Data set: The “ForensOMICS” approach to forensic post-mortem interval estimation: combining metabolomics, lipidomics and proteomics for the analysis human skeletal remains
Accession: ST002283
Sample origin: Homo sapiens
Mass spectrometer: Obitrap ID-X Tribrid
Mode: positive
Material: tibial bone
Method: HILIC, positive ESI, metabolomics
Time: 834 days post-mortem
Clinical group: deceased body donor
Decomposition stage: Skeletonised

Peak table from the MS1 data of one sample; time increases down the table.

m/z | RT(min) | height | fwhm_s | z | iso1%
592.280 | 10.22 | 8.9e4 | 3 | - | -
309.152 | 10.22 | 8.2e4 | 5 | - | -
300.166 | 10.22 | 6.1e4 | 4 | - | -
603.285 | 10.22 | 4.8e4 | 3 | - | -
173.092 | 10.23 | 1.2e5 | 5 | - | -
229.118 | 10.24 | 2.0e5 | 5 | 1 | 11
443.236 | 10.24 | 8.3e4 | 5 | 1 | 17
259.139 | 10.25 | 6.2e4 | 10 | - | -
494.811 | 10.26 | 7.7e4 | 8 | - | -
343.208 | 10.29 | 1.2e5 | 3 | - | -
378.175 | 10.29 | 6.1e4 | 8 | - | -
380.240 | 10.29 | 5.7e4 | 4 | - | -
118.086 | 10.30 | 2.5e5 | 3 | - | -
228.181 | 10.30 | 1.9e5 | 4 | 1 | 13
441.245 | 10.30 | 1.1e5 | 3 | - | -
125.986 | 10.31 | 2.3e5 | 5 | - | -
463.227 | 10.31 | 8.0e4 | 4 | - | -
303.883 | 10.31 | 7.3e4 | 10 | - | -
822.445 | 10.31 | 5.3e4 | 3 | - | -
694.361 | 10.31 | 4.9e4 | 5 | 1 | 70
226.951 | 10.32 | 2.1e5 | 18 | - | -
281.121 | 10.32 | 1.7e5 | 6 | - | -
383.192 | 10.32 | 1.7e5 | 7 | - | -
173.460 | 10.32 | 1.3e5 | 2 | - | -
358.255 | 10.32 | 9.7e4 | 4 | - | -
287.218 | 10.32 | 6.4e4 | 5 | - | -
187.126 | 10.32 | 6.2e4 | 2 | - | -
372.199 | 10.32 | 5.9e4 | 9 | - | -
412.266 | 10.32 | 5.4e4 | 5 | - | -
294.938 | 10.32 | 5.1e4 | 4 | - | -
582.035 | 10.32 | 4.8e4 | 8 | - | -
300.166 | 10.34 | 1.4e5 | 5 | - | -
427.229 | 10.34 | 5.2e4 | 6 | - | -
608.302 | 10.36 | 5.3e4 | 5 | 1 | 31
125.986 | 10.39 | 1.9e5 | 6 | - | -
286.139 | 10.39 | 7.7e4 | 9 | - | -
506.232 | 10.39 | 5.9e4 | 9 | - | -
118.086 | 10.40 | 2.6e5 | 10 | 1 | 9
546.263 | 10.40 | 7.8e4 | 4 | 1 | 26
510.266 | 10.40 | 7.6e4 | 6 | 1 | 26
414.245 | 10.40 | 6.5e4 | 4 | - | -
393.186 | 10.40 | 6.2e4 | 4 | - | -
532.248 | 10.40 | 6.0e4 | 4 | - | -
307.137 | 10.42 | 1.5e5 | 5 | - | -
382.256 | 10.42 | 1.0e5 | 4 | - | -
437.211 | 10.42 | 5.1e4 | 6 | - | -
285.155 | 10.43 | 2.6e5 | 5 | 1 | 13
511.250 | 10.43 | 8.7e4 | 8 | 1 | 31
287.218 | 10.45 | 1.8e5 | 8 | - | -
415.230 | 10.45 | 6.0e4 | 5 | - | -
225.095 | 10.46 | 1.3e5 | 4 | - | -
387.198 | 10.46 | 5.3e4 | 5 | - | -
358.256 | 10.47 | 5.2e4 | 5 | - | -
255.106 | 10.49 | 9.9e4 | 7 | - | -
246.155 | 10.50 | 3.5e5 | 5 | 1 | 9
184.069 | 10.50 | 5.7e4 | 4 | - | -
494.811 | 10.52 | 8.6e4 | 2 | - | -
173.461 | 10.52 | 5.2e4 | 8 | - | -
356.192 | 10.53 | 2.1e5 | 6 | 1 | 15
281.121 | 10.54 | 2.1e5 | 4 | 1 | 7
317.192 | 10.54 | 1.6e5 | 9 | 1 | 16
378.174 | 10.54 | 1.5e5 | 5 | - | -
259.139 | 10.54 | 1.5e5 | 4 | - | -
414.282 | 10.54 | 9.5e4 | 5 | 1 | 19
117.138 | 10.54 | 7.0e4 | 78 | - | -
354.224 | 10.54 | 5.3e4 | 6 | - | -
429.292 | 10.54 | 5.2e4 | 4 | - | -
435.195 | 10.55 | 5.0e4 | 4 | - | -
365.105 | 10.56 | 9.7e4 | 4 | 1 | 13
501.245 | 10.60 | 6.9e4 | 5 | 1 | 47
125.986 | 10.61 | 2.1e5 | 4 | - | -
512.329 | 10.62 | 6.1e4 | 5 | 1 | 30
379.170 | 10.62 | 5.7e4 | 5 | - | -
283.187 | 10.63 | 3.1e5 | 5 | 1 | 13
378.225 | 10.63 | 1.7e5 | 5 | 1 | 20
510.266 | 10.64 | 1.2e5 | 6 | 1 | 26
211.079 | 10.64 | 7.1e4 | 4 | - | -
704.007 | 10.65 | 1.5e5 | 59 | 1 | 29
258.109 | 10.65 | 1.4e5 | 4 | - | -
287.218 | 10.65 | 1.3e5 | 5 | - | -
623.451 | 10.65 | 1.1e5 | 53 | 1 | 33
498.266 | 10.65 | 7.3e4 | 5 | 1 | 29
563.401 | 10.65 | 6.6e4 | 5 | - | -
306.892 | 10.65 | 6.5e4 | 13 | - | -
548.392 | 10.65 | 5.0e4 | 5 | - | -
398.203 | 10.66 | 1.8e5 | 4 | 1 | 21
412.740 | 10.66 | 6.9e4 | 3 | 2 | 48
281.121 | 10.67 | 2.0e5 | 4 | 1 | 9
257.171 | 10.67 | 6.9e4 | 4 | - | -
484.250 | 10.67 | 6.1e4 | 8 | 1 | 22
495.255 | 10.69 | 7.7e4 | 8 | 1 | 25
494.811 | 10.71 | 1.4e5 | 2 | - | -
344.240 | 10.71 | 1.3e5 | 6 | - | -
471.795 | 10.71 | 8.4e4 | 2 | - | -
453.293 | 10.71 | 8.0e4 | 5 | 1 | 29
461.266 | 10.71 | 5.8e4 | 5 | 2 | 34
364.159 | 10.71 | 5.5e4 | 5 | - | -
415.277 | 10.71 | 5.0e4 | 5 | - | -
342.177 | 10.72 | 1.4e5 | 5 | 1 | 17
154.133 | 10.72 | 9.4e4 | 5 | - | -
